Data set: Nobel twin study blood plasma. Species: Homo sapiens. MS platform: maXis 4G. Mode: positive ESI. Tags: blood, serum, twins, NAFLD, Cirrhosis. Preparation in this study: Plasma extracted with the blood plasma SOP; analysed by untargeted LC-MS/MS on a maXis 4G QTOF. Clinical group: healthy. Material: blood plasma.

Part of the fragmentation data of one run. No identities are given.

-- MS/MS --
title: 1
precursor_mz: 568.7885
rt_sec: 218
# mass	relative abundance
86.099	30
110.070	29
155.081	34
213.084	43
227.111	28
314.202	22
328.201	18
514.308	21
539.592	54
539.922	100
540.258	37
540.609	21
542.301	27
543.306	17

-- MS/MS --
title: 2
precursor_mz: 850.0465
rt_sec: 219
# mass	relative abundance
233.903	13
246.919	15
281.050	12
338.152	12
357.012	13
359.946	22
473.245	12
611.620	17
675.985	19
682.597	13
686.595	13
807.753	18
807.997	100
850.054	19

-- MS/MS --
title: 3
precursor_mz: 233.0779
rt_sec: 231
# mass	relative abundance
84.960	13
95.093	11
105.068	13
128.985	11
156.974	11
162.004	12
176.998	11
179.007	14
185.030	11
196.988	11
209.032	14
213.102	11
220.129	12
233.082	100

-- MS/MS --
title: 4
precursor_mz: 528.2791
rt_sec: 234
# mass	relative abundance
86.097	100
87.100	18
109.072	16
147.047	17
166.061	18
223.074	16
251.150	16
255.011	16
255.217	23
313.005	16
355.092	16
399.152	26
413.121	18
519.486	18

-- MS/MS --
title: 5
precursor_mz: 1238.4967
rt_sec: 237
# mass	relative abundance
268.123	57
326.095	41
327.092	31
435.173	32
497.198	36
577.177	31
658.544	30
740.292	62
741.284	48
836.272	28
869.308	48
927.345	29
1221.479	28
1238.500	100

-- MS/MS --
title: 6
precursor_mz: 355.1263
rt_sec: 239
# mass	relative abundance
82.063	5
84.961	6
123.117	8
131.086	6
181.083	6
213.093	6
256.009	6
256.220	9
279.106	14
313.113	7
323.097	60
324.108	14
353.200	9
355.128	100

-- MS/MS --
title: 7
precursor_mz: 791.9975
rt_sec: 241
# mass	relative abundance
112.087	15
155.082	18
184.943	15
263.142	31
275.103	17
314.143	22
403.179	20
421.169	19
703.230	18
712.935	15
739.959	17
754.414	17
782.581	20
791.993	100

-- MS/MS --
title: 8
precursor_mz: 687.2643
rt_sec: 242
# mass	relative abundance
271.145	9
279.109	22
301.119	11
302.126	10
323.100	70
324.101	10
332.986	9
351.961	8
355.127	100
356.128	41
357.078	10
357.124	10
400.916	8
405.827	11

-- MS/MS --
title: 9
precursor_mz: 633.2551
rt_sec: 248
# mass	relative abundance
110.070	3
184.072	6
210.092	4
227.116	12
228.118	7
255.113	59
256.114	8
283.107	5
301.118	100
302.122	19

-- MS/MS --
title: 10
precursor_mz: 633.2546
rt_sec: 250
# mass	relative abundance
101.060	14
184.073	36
196.076	19
210.044	14
227.064	14
255.110	32
283.105	21
299.145	17
301.121	100
303.079	20
520.567	14
538.622	14
604.262	14
626.350	18

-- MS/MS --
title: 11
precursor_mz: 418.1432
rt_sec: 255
# mass	relative abundance
182.089	9
228.120	10
235.124	17
271.108	11
273.026	9
287.133	17
294.142	10
297.123	13
299.135	22
331.115	24
340.158	11
352.110	14
401.111	14
418.144	100

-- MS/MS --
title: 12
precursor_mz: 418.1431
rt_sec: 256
# mass	relative abundance
181.084	32
182.091	15
183.094	15
227.113	12
271.090	21
294.133	13
299.140	40
331.101	24
332.107	13
339.093	13
355.104	13
356.098	22
401.119	22
418.146	100

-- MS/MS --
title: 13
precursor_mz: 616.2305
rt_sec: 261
# mass	relative abundance
168.082	49
178.012	47
184.085	65
206.973	51
227.109	100
227.923	70
253.134	48
255.113	91
286.932	56
303.054	49
304.099	49
386.245	48
575.984	52
589.308	49

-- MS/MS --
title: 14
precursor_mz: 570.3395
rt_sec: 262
# mass	relative abundance
104.106	53
125.001	24
184.073	100
214.109	10
276.069	10
280.019	10
301.117	11
416.997	10
437.020	10
452.233	13
479.102	10
552.330	29
566.319	10
570.342	89

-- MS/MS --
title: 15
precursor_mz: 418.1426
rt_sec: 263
# mass	relative abundance
164.081	9
241.095	11
269.072	9
272.091	13
287.138	20
288.142	9
299.138	76
313.095	8
331.110	34
340.165	20
341.164	14
374.157	14
401.112	37
418.145	100

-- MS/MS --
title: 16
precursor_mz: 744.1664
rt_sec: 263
# mass	relative abundance
279.020	69
300.134	50
307.025	56
312.018	81
333.145	63
337.095	50
377.065	56
395.066	83
421.044	69
607.126	86
608.123	77
627.134	80
726.152	100
727.160	84

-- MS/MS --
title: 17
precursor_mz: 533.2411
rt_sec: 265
# mass	relative abundance
169.081	15
170.039	17
207.091	17
227.124	23
273.125	55
287.139	26
305.147	55
306.145	20
342.948	15
363.196	17
502.211	21
515.235	19
517.037	15
533.240	100

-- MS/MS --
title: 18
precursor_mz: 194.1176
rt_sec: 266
# mass	relative abundance
84.960	11
85.025	9
118.060	12
123.110	11
128.985	10
133.102	16
135.044	25
137.092	10
138.058	15
145.048	12
167.089	11
170.982	14
174.990	12
194.119	100

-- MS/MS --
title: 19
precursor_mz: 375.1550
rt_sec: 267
# mass	relative abundance
160.074	17
162.099	15
197.121	17
223.122	19
232.011	17
251.118	28
267.125	19
269.123	14
291.341	14
297.127	29
304.146	19
308.043	18
314.168	15
357.146	100

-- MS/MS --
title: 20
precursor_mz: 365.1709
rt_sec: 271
# mass	relative abundance
106.065	8
123.114	9
133.100	11
134.094	8
193.139	10
216.120	9
235.963	9
251.089	10
267.109	9
293.140	8
323.111	14
346.209	11
363.209	8
365.173	100

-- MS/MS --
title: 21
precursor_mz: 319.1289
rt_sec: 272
# mass	relative abundance
135.121	16
159.123	19
185.004	14
185.106	18
199.081	22
206.079	13
213.100	100
226.107	13
241.098	83
269.098	30
283.109	14
287.099	30
301.120	46
302.120	19

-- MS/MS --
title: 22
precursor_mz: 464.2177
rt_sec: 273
# mass	relative abundance
180.100	7
187.081	6
203.070	6
267.090	6
269.125	8
296.966	6
297.121	32
301.076	7
301.121	6
365.119	7
445.075	5
462.202	10
462.264	7
464.222	100

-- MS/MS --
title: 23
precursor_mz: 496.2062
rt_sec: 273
# mass	relative abundance
197.081	13
198.084	16
199.089	16
200.095	14
212.109	14
228.085	40
243.113	20
244.110	18
255.118	20
273.125	28
285.124	62
286.123	14
301.117	33
303.135	100

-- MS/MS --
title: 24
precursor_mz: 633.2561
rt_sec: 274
# mass	relative abundance
186.085	9
213.969	8
243.112	12
254.137	9
286.130	14
299.139	22
300.111	9
300.142	20
301.123	12
333.133	8
427.152	8
455.105	8
631.493	9
633.256	100

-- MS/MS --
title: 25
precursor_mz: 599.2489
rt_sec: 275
# mass	relative abundance
84.081	14
104.108	16
120.084	18
185.092	15
239.141	15
255.109	36
299.138	100
301.130	32
356.276	15
414.987	17
434.909	19
476.027	16
511.674	16
599.255	29

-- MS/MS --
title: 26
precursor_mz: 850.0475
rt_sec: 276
# mass	relative abundance
126.979	21
226.940	15
245.941	15
250.912	19
251.062	16
258.156	15
342.945	18
438.004	21
467.058	21
564.968	19
595.296	16
675.972	16
808.004	100
808.996	21

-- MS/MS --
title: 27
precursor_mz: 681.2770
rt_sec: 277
# mass	relative abundance
162.083	10
190.084	11
192.066	8
205.096	16
207.113	11
236.091	8
283.103	10
299.107	12
427.159	10
530.200	11
649.249	100
650.254	27
651.255	10
681.274	24

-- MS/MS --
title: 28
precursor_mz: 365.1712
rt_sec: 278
# mass	relative abundance
79.053	13
97.062	12
137.006	12
159.102	13
162.092	14
177.090	12
186.105	14
192.118	11
205.064	13
207.114	21
219.174	17
314.246	13
344.167	12
365.174	100

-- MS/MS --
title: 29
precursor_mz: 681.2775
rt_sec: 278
# mass	relative abundance
162.091	8
188.076	9
190.087	8
205.098	17
207.113	8
253.097	9
255.109	8
299.104	8
514.187	8
649.250	100
650.255	46
651.263	10
678.347	7
681.275	26

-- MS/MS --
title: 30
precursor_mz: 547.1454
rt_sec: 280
# mass	relative abundance
81.033	25
149.022	100
157.066	29
184.075	35
187.076	25
203.079	27
227.118	28
231.064	48
273.131	31
323.088	33
325.188	25
335.090	40
353.103	31
371.115	59
